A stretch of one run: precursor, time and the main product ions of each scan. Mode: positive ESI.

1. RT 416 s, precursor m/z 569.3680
127.0424	112
134.0735	138
175.1283	162
180.1010	999
180.1408	120
181.1049	112
208.1023	112
238.0583	112
258.0953	123
373.1542	112
397.7408	124
474.2524	120
527.3470	123
567.3376	127

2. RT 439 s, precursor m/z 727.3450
171.0674	59
180.1009	999
181.1034	152
192.0804	149
207.0906	455
208.0941	84
235.0963	100
377.1529	131
379.1488	55
405.1594	119
406.1571	47
423.1697	175
424.1708	54
425.1663	87

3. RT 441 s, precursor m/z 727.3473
180.1014	999
181.1033	141
192.0804	135
207.0896	372
235.0960	86
305.1883	71
377.1540	174
378.1579	41
379.1537	43
405.1590	129
407.1564	58
423.1686	177
424.1740	46
425.1642	71

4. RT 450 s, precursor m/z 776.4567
180.1011	999
181.1071	71
193.9470	53
303.1722	73
305.1870	70
328.1824	49
359.1932	125
360.2056	56
484.2801	523
485.2802	186
486.2802	57
597.6108	56
675.2714	51
692.6652	52

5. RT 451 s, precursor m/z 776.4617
180.1005	999
180.1338	52
181.1075	124
303.1632	45
305.1818	201
306.1890	56
307.1898	42
359.1938	220
360.2020	41
444.2626	40
484.2783	834
485.2810	377
486.2796	85
511.6252	46

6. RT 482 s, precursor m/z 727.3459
126.0916	60
180.1014	999
181.1033	118
207.0894	545
208.0937	80
235.0955	144
305.1829	90
341.1787	93
377.1514	148
379.1474	70
405.1573	384
406.1602	123
407.1566	178
423.1724	114

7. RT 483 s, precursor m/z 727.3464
180.1010	999
181.1041	76
192.0812	90
207.0892	400
208.0968	80
235.0944	158
305.1851	141
377.1523	120
379.1463	77
405.1598	330
406.1628	91
407.1566	298
423.1686	115
425.1715	61

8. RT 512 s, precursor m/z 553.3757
121.0870	183
123.1120	92
126.0886	162
136.1116	366
137.1138	103
156.0815	109
165.0959	95
180.1014	999
180.1363	131
259.1747	173
323.8463	101
326.1397	92
419.5003	116
494.1653	100

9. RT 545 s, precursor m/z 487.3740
133.0983	103
143.1215	82
173.1357	109
175.1455	97
197.1336	73
199.1116	96
207.1027	74
215.1465	71
218.1566	105
237.1475	113
315.0222	78
360.8283	73
422.2657	72
487.3735	999

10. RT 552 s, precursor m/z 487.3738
172.0767	90
205.1958	84
207.1031	69
223.1312	72
225.9340	70
317.9424	93
324.8914	106
329.1986	70
353.1921	72
385.1086	79
416.5129	71
470.2685	74
485.3363	116
487.3729	999

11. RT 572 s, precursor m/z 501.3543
136.9309	73
198.1198	74
208.1021	74
233.1619	75
248.9737	78
254.9591	128
334.0452	75
336.7025	76
351.3123	78
391.1516	77
419.1830	72
472.2454	85
499.3478	138
501.3539	999

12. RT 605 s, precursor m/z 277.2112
84.9000	28
109.1045	35
121.0302	110
121.0980	29
137.1031	29
140.9949	50
148.8467	29
149.0233	999
150.0264	142
156.8852	29
167.0403	30
170.9570	33
179.9590	28
214.0715	32

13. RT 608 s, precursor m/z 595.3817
110.0784	80
173.1296	86
201.1759	84
291.2318	86
293.1606	81
301.1475	96
314.9095	84
327.2347	113
368.1616	84
411.2812	84
509.2739	107
522.0965	99
572.9574	87
595.3813	999

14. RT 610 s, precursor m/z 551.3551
123.0726	69
170.0901	62
180.1062	126
187.1096	76
213.0956	73
216.1415	64
228.0640	63
257.1672	123
312.1361	71
341.2373	65
353.0213	86
453.0840	68
496.3825	76
551.3569	999

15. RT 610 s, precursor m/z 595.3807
141.9990	128
177.0803	131
232.1223	152
274.1183	119
283.0928	114
295.2165	116
295.7803	117
319.2262	288
320.2339	285
331.2143	114
387.2151	124
395.0024	135
446.8899	147
595.3834	999

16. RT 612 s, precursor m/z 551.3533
158.9983	118
162.0100	113
167.1456	120
219.8803	142
257.1826	108
273.2039	112
297.0633	110
317.9394	127
318.1910	110
321.2441	130
402.0135	115
422.2450	113
535.2936	120
551.3540	999

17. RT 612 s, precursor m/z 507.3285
133.0970	61
135.0095	60
136.0740	68
157.0815	88
164.9326	65
173.0039	62
219.0411	60
243.1215	81
301.2059	62
306.1698	68
313.9187	71
359.1950	69
381.1969	81
507.3270	999

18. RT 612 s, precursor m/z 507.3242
97.0984	73
142.0611	97
149.1376	77
171.0621	72
177.1678	77
180.0894	74
214.9211	82
227.1277	92
309.1398	73
388.2199	75
390.8406	76
404.2958	72
422.2485	73
507.3270	999

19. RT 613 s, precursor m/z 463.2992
91.0589	85
149.0968	136
152.8944	87
156.0704	86
235.1661	103
265.2003	103
321.2472	97
322.2598	87
337.1618	180
362.9602	94
369.3196	87
419.1774	146
437.1730	91
463.3007	999

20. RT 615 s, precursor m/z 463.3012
106.0694	80
149.0909	220
156.0745	98
160.0951	92
165.0877	82
175.0673	98
208.1850	88
255.2159	85
265.0805	83
297.8410	83
337.1581	122
377.2051	81
419.2513	99
463.3015	999

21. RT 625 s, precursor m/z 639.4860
188.1645	152
321.2132	264
322.2172	138
335.2376	125
337.2057	210
339.2185	883
341.2101	129
344.3648	141
355.2121	328
357.2308	999
358.2313	210
373.2271	166
375.2403	353
376.2397	306

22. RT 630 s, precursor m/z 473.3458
70.0111	104
140.0632	80
140.9963	79
158.9656	85
162.9703	86
165.0908	100
276.9060	109
316.1839	86
324.7129	91
329.1949	94
336.1959	82
396.6631	81
471.3542	79
473.3430	999

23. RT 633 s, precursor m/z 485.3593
175.9711	110
177.1279	95
181.1210	120
189.8921	95
199.1033	100
287.9563	127
319.1566	107
343.2304	139
356.2030	98
366.2139	115
383.1618	100
402.1694	114
410.8419	97
485.3589	999

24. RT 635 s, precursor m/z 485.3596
149.1186	89
175.0325	90
199.0613	80
211.1039	86
293.8622	86
316.2176	99
321.2753	308
322.2876	84
339.2094	138
359.2256	92
399.1823	86
417.2772	85
443.2291	82
485.3606	999

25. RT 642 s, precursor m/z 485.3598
74.9328	75
152.9242	75
165.0929	108
166.0956	84
259.7713	85
277.0682	74
285.0526	79
321.2702	156
322.2807	97
355.2255	104
373.2310	74
376.8533	79
482.3773	93
485.3605	999

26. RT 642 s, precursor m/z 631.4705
144.0790	103
243.0380	101
321.2428	123
327.2286	999
328.2321	381
329.2388	84
331.2069	148
331.2684	105
337.2048	155
355.2182	345
373.2231	150
440.1624	91
444.0620	95
571.1219	90

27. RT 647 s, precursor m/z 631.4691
255.0833	123
264.1500	110
285.9225	115
327.2297	999
328.2273	440
331.2577	104
343.1714	112
343.2119	133
354.9585	104
373.2283	174
404.8366	118
426.9969	125
435.4587	123
517.1530	123

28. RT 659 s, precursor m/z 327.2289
117.9955	121
142.9762	115
149.0187	108
150.0591	108
190.0588	112
205.8913	108
220.9100	108
238.0403	117
245.0777	112
269.1610	148
295.1851	108
297.1692	117
325.2086	194
327.2289	999

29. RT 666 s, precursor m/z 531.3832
107.0874	131
136.9401	121
158.9680	112
176.9821	114
182.0448	129
191.9847	109
213.1640	105
335.2668	110
342.1810	117
360.7901	114
369.2703	105
453.2228	104
459.4946	107
531.3838	999

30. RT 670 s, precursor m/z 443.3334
111.0437	64
137.0936	81
149.0994	139
159.0154	71
160.1353	63
174.9884	67
224.9998	72
277.2959	67
281.2489	76
303.1888	63
341.1794	160
359.2396	64
365.0194	69
443.3320	999

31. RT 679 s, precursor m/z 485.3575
52.0720	67
177.1089	68
195.1066	65
285.1781	65
295.0005	60
303.1839	115
309.0454	65
321.2721	78
359.2133	61
380.1744	68
385.2373	66
440.3950	72
482.8041	66
485.3581	999

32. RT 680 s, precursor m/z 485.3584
208.9116	94
255.2100	107
273.1283	107
294.6904	97
302.0276	115
303.1702	102
304.1766	107
319.2486	97
322.2811	118
335.2036	99
337.1806	102
437.0707	96
441.1177	107
485.3580	999

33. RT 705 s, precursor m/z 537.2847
421.2401	63
422.2320	60
435.2296	67
435.2643	94
449.2309	59
463.2406	63
493.2420	75
508.2472	119
509.2843	313
510.2956	190
521.2594	80
522.2664	78
535.3371	59
537.2885	999

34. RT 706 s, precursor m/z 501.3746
82.0128	126
135.1110	151
185.8808	174
211.0023	147
266.0038	151
277.9254	135
297.2240	129
347.7408	141
371.1671	124
394.8633	124
397.2249	172
398.1286	124
463.3543	133
501.3731	999

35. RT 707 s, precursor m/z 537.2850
184.8908	71
421.2380	69
422.2423	82
435.2505	75
437.2637	122
438.2603	80
438.3001	67
457.7115	75
463.2508	93
508.2452	132
509.2857	456
510.2890	169
522.2533	161
537.2864	999

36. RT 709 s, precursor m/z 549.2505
159.1110	53
198.1369	52
224.0265	56
228.1150	52
335.2093	53
343.2268	72
353.1857	58
359.1993	60
428.8720	57
489.2517	62
490.2467	63
507.2517	59
521.2584	84
549.2533	999

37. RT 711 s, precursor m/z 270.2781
83.9522	157
93.0772	157
107.0835	229
117.1047	135
131.0891	229
135.1113	184
145.1013	190
156.8228	140
162.1067	218
196.1442	144
201.1623	144
217.1613	142
239.1524	146
270.2780	999

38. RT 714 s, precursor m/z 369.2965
141.0035	172
156.9834	141
163.0340	147
174.9863	256
180.1033	141
197.0807	125
199.0333	145
240.9633	121
241.1515	123
307.0821	121
327.2271	205
328.2289	131
330.0289	121
369.3004	999

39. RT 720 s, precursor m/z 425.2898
109.0986	187
133.9220	110
173.0202	156
174.0309	125
186.9539	129
187.8792	112
224.0508	122
228.0435	108
232.9837	129
257.0950	110
310.2082	108
329.0769	127
331.2181	108
425.2883	999

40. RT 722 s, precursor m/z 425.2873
98.9861	89
120.9713	91
157.0269	168
160.9972	154
167.0506	99
174.9889	151
176.9930	117
181.0166	89
207.0742	89
278.8081	89
293.0822	87
297.1800	88
366.1301	89
425.2865	999

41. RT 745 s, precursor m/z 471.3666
121.1095	87
132.9807	81
140.0638	87
148.9856	76
187.0330	245
197.0339	76
289.1357	79
301.9910	89
333.2843	91
351.2358	112
356.1817	89
401.3062	93
469.3587	155
471.3666	999

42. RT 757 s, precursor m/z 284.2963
107.0829	145
115.9649	166
116.9689	147
135.1132	221
149.0612	104
149.1341	143
172.1704	162
192.8759	253
199.1579	103
210.8860	143
217.1669	106
228.8942	108
230.8574	119
284.2978	999

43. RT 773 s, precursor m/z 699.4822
157.1091	128
168.0604	89
175.1350	114
186.1219	158
234.1877	113
291.2325	93
313.2000	239
322.2877	91
339.1753	100
393.1188	107
448.2870	138
454.8529	93
534.2098	92
699.4807	999

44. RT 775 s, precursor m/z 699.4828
132.9879	94
175.1391	116
215.1416	108
225.0554	96
263.1317	106
284.8172	91
389.2543	128
423.0817	111
472.3050	91
525.5297	94
557.0573	94
623.3336	96
671.1651	128
699.4816	999

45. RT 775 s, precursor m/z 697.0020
115.0773	588
205.0182	607
215.1533	719
217.0788	672
255.1500	681
301.1378	756
311.3096	999
412.2759	598
423.2698	607
447.3633	607
465.9632	625
472.1366	784
693.6145	878
693.6691	728

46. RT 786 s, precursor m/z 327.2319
98.9649	116
119.0861	119
123.1196	109
135.1189	106
135.9868	108
210.8895	138
215.8869	149
232.8631	185
235.8958	117
243.8869	119
245.8778	151
261.9017	185
325.2185	201
327.2330	999

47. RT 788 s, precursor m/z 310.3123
114.9747	81
116.0343	110
120.9173	99
128.9908	90
146.9210	80
156.1422	139
156.9928	86
160.9098	81
184.8838	77
193.8828	78
198.8800	83
245.8830	88
291.0693	103
310.3115	999

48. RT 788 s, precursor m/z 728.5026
117.0923	113
155.0735	63
157.1025	67
186.1277	66
259.0620	63
327.2336	63
387.2288	66
387.9057	75
389.2493	119
411.9568	63
445.2925	68
505.6665	63
621.4210	97
728.5033	999

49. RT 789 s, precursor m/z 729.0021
175.1257	105
180.9935	53
186.1232	90
190.0465	54
206.1524	135
231.9388	54
343.2063	54
388.8812	60
389.2514	54
403.8553	58
505.3409	89
621.4077	74
666.7226	57
729.0045	999

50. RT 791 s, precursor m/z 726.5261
117.0928	261
157.1243	550
177.1181	250
186.1236	315
233.1698	999
331.2077	344
387.2560	250
481.8254	239
505.3307	257
563.3844	286
621.4274	304
643.3871	257
679.5044	373
706.1153	358

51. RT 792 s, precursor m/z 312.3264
116.1092	119
118.9819	60
147.0439	70
171.1093	62
175.0975	57
186.9870	68
201.0894	58
230.1440	58
237.1381	61
238.1370	55
253.7876	53
284.2834	73
310.3127	190
312.3258	999

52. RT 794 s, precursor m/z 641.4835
180.9880	574
213.0017	999
230.0128	752
245.0451	682
254.1011	663
269.2377	554
285.8633	633
301.2041	653
493.2319	653
509.2479	584
522.2485	564
601.4908	722
639.4871	732
639.6461	574

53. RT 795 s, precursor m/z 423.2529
158.9969	578
167.0374	417
170.9956	563
172.9913	364
173.0115	892
174.9906	999
181.0518	382
185.0119	500
189.0064	604
191.0021	400
195.0686	316
199.0263	391
341.2007	329
359.2073	396

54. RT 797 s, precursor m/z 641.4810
143.0723	83
165.1021	85
195.9976	96
239.2549	87
269.3358	88
283.2604	117
299.1345	83
342.4257	96
373.0256	87
576.1714	98
601.5028	100
603.4935	103
639.5845	95
641.4805	999

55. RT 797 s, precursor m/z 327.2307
95.0883	130
121.1031	132
158.9740	128
173.1383	132
200.1659	164
230.8721	162
233.9056	139
235.8987	159
241.0014	141
256.2653	241
267.2747	136
285.2835	237
325.1805	208
327.2296	999

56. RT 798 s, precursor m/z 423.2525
143.0027	335
158.9932	524
160.9902	332
170.9939	396
173.0097	999
174.9917	961
176.9907	330
181.0518	318
185.0128	599
189.0059	938
191.0063	500
199.0029	377
199.0239	486
359.2039	357

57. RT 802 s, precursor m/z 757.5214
157.1038	104
175.1366	79
244.1713	75
315.2034	75
331.2121	76
332.2328	72
447.3019	89
505.3415	78
563.3792	96
621.4170	90
649.1623	68
738.5146	68
755.4622	122
757.5201	999

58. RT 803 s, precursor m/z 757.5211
117.0918	112
157.1300	58
177.1153	83
197.1148	61
331.2095	61
389.2727	76
505.3368	61
507.3372	72
563.3788	108
622.4493	79
679.4643	101
702.0638	59
755.4811	53
757.5202	999

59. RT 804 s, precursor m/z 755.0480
121.0241	373
159.1475	333
175.1319	581
186.1255	502
331.2038	426
389.2534	999
447.2964	440
506.3404	417
563.3770	559
621.4362	830
679.4551	533
737.5075	364
739.5140	360
753.4484	360

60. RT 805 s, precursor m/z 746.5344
117.0913	652
157.1034	513
175.1338	511
186.1244	273
255.1610	284
389.2520	999
447.2969	437
448.3050	467
505.3322	511
506.3453	331
563.3761	442
621.4244	351
679.4559	257
680.4741	356

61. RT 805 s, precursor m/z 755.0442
117.0932	642
157.1042	420
157.1214	382
175.1347	720
186.1232	457
233.1759	624
331.2086	624
389.2563	795
445.2917	327
447.2950	442
506.3573	342
563.3790	799
621.4196	999
679.4615	397

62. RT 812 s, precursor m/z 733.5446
108.0838	113
115.0790	119
176.0587	100
185.1106	108
199.1265	111
222.1480	101
233.1681	95
331.2517	98
427.2778	96
563.2660	96
603.4001	98
711.0196	98
731.4897	95
733.5474	999

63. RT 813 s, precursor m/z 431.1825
119.8703	87
136.9666	93
137.0108	89
158.9681	87
184.8850	84
211.0037	104
217.2339	80
327.2267	143
345.2138	133
367.2623	84
385.2908	80
416.1602	148
420.9087	91
431.1784	999

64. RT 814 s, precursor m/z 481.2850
109.1009	50
144.1274	62
168.0420	60
170.9939	54
229.1619	49
235.0611	50
319.1082	51
320.2278	57
321.2209	52
343.2271	76
365.9074	50
433.2111	49
461.4289	86
481.2845	999

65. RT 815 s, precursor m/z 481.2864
107.8465	129
117.1462	78
125.1104	101
135.9729	90
147.0006	85
169.0383	90
203.0233	86
223.1361	80
231.9147	86
243.0769	87
371.1969	87
395.2338	86
461.4226	81
481.2864	999

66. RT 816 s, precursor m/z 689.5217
138.0575	172
163.1491	141
179.1452	168
186.0777	150
193.1198	131
216.9149	163
360.2794	133
397.8938	126
470.9753	135
639.2550	144
648.2422	144
687.4734	220
687.5542	235
689.5227	999

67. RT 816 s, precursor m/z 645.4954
147.1163	67
226.9588	69
243.1788	71
281.1111	68
282.9538	57
329.8644	66
344.0649	59
345.9257	67
365.1287	57
420.1020	56
560.8210	70
603.4791	59
627.2947	57
645.4924	999

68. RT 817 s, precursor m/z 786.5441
117.0903	56
175.1311	67
186.1297	84
233.1741	45
447.2878	78
505.3388	63
563.3748	70
621.4174	68
679.4689	49
783.5236	46
783.9131	47
783.9632	46
784.2059	47
786.5446	999

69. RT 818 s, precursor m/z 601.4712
179.0007	43
180.9824	45
194.9971	87
196.9834	62
197.0125	65
198.9949	69
213.0083	85
214.9888	40
216.9892	47
229.0015	67
249.0254	37
265.1180	37
267.0923	39
601.4670	999

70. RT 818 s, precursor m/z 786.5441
117.0899	80
175.1321	100
186.1262	128
244.1643	56
313.1985	57
389.2469	94
447.2903	87
505.3363	47
563.3847	117
621.4086	130
737.5042	56
783.8652	51
784.2098	50
786.5468	999

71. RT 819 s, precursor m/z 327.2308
103.0802	112
118.9689	126
131.8555	117
133.1046	129
165.1084	113
171.0833	113
204.8433	112
215.8867	182
238.8873	117
241.8785	131
251.8975	200
285.3057	246
325.3289	165
327.2319	999

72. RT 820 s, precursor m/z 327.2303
116.9725	306
130.9964	178
147.0777	178
175.1502	175
196.8807	175
207.1196	185
215.8900	227
233.9039	190
244.8833	232
251.9136	389
261.9017	250
284.2917	201
325.2112	463
327.2309	999

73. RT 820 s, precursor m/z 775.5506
117.0921	763
175.1325	942
233.1771	490
313.1995	478
331.2132	478
389.2523	667
447.2922	885
448.2944	400
505.3364	641
563.3830	999
621.4203	493
622.4252	418
679.4581	506
737.5124	517

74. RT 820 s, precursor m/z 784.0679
117.0909	738
157.1080	999
175.1335	458
197.1138	437
215.1581	437
233.1748	673
389.2585	569
447.2979	652
505.3343	892
563.3759	537
564.3834	466
621.4136	734
622.4049	494
679.4592	691

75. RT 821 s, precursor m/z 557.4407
118.0860	34
146.9138	33
184.8918	52
225.8819	35
341.0223	37
356.9290	45
413.2729	34
428.0388	56
429.1746	33
493.2833	41
510.9093	37
519.3230	36
555.3715	36
557.4429	999

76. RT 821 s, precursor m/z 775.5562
118.0903	315
157.1048	324
175.1304	678
186.1224	285
233.1761	369
313.1955	594
331.2065	639
371.2310	369
389.2501	510
447.2962	571
448.3008	485
505.3403	843
563.3857	999
621.4176	510

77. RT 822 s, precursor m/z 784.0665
117.0905	350
175.1340	579
186.1231	652
215.1426	336
233.1781	686
389.2495	751
447.2899	709
505.3418	999
506.3422	380
563.3806	318
621.4250	386
622.4227	308
679.4671	590
737.5002	318

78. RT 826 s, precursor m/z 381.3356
103.0216	100
148.0846	116
158.9666	92
159.0052	93
173.0205	103
173.1854	100
174.9912	130
177.0098	120
186.0614	126
214.2589	114
296.2332	95
354.0583	93
361.1530	112
381.3368	999

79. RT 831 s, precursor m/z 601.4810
179.0015	239
179.0305	143
180.9745	226
184.8944	143
194.9988	470
196.9836	130
197.0087	455
198.9946	135
213.0072	367
214.9940	228
229.0031	568
232.9842	130
242.9306	132
601.4739	999

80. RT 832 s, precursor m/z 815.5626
157.1010	62
175.1315	70
186.1227	54
215.1460	69
371.2469	52
389.2495	67
447.2914	60
505.3258	66
561.3856	47
563.3751	51
621.4264	52
737.5004	51
795.5549	51
815.5641	999

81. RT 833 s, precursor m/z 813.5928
117.0907	597
157.1234	663
175.1320	874
233.1761	999
389.2564	815
447.2937	394
505.3363	520
506.3468	347
563.3837	509
564.3727	586
621.4248	487
679.4576	826
737.5151	531
738.5052	442

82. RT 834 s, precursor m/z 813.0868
117.0889	421
175.1334	632
186.1241	849
215.1538	466
233.1776	418
371.2403	546
389.2480	999
447.2950	476
505.3441	948
563.3730	750
621.4273	776
679.4681	399
737.5059	542
795.5399	941

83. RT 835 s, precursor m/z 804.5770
157.1042	565
157.1232	575
175.1337	644
186.1228	489
233.1771	787
331.2125	358
389.2513	637
447.2969	999
505.3369	711
506.3482	417
563.3820	882
621.4215	513
679.4602	448
680.4706	374

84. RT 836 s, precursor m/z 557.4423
148.9589	129
160.9877	137
165.0712	163
174.0730	152
205.0860	129
222.2131	192
225.0161	144
249.0671	135
295.7402	154
379.1233	135
389.2373	171
538.9323	129
555.3386	137
557.4393	999

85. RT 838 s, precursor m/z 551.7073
148.9782	440
155.0831	440
174.0703	493
189.0171	453
203.0898	493
209.1854	446
233.1173	493
238.0844	433
242.1161	500
273.1885	460
409.2658	506
445.0608	460
532.4818	486
551.7024	999

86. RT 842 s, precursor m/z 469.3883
71.0731	81
119.0902	97
140.0779	106
174.9891	89
175.0237	84
181.0253	84
188.9134	87
203.0218	86
302.1482	92
379.3207	100
436.2860	86
466.5461	83
467.4178	143
469.3901	999

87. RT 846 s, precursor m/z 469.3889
139.0121	133
155.0240	127
183.0477	157
187.0795	131
257.1395	143
299.1586	127
301.1457	127
317.1832	206
343.2343	131
345.2383	127
379.1471	147
414.1948	135
449.2345	137
469.3893	999

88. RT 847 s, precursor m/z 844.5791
117.0976	102
157.1032	76
186.1247	133
309.2220	79
389.2400	173
447.3008	190
505.3318	211
563.3768	118
622.4417	107
679.4796	86
737.5039	105
813.3736	82
823.2447	89
844.5798	999

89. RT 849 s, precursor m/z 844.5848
175.1331	49
186.1153	39
244.1647	65
331.2102	35
429.2848	42
445.2778	37
447.3043	57
505.3400	49
563.3748	64
621.4175	79
679.4761	41
737.5176	73
837.5707	37
844.5834	999

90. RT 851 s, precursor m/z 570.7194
56.9732	192
186.1208	167
244.1901	165
284.2900	182
380.7431	187
408.2530	192
437.2875	170
447.2968	495
459.3397	175
505.3335	296
545.4263	165
568.5092	230
568.5612	189
570.7250	999

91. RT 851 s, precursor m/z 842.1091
157.1036	423
175.1335	896
186.1201	698
215.1405	332
233.1808	414
244.1590	490
255.1446	338
389.2472	789
447.2933	999
505.3397	500
619.3939	341
679.4618	463
737.5037	484
795.5603	493

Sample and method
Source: Homo sapiens
MS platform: maXis
Study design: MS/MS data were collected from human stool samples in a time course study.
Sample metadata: method: maXis instrument, MS/MS; material: stool
Title: Human Stool Study from Human Stool
Tags: Human, Time Course, Stool
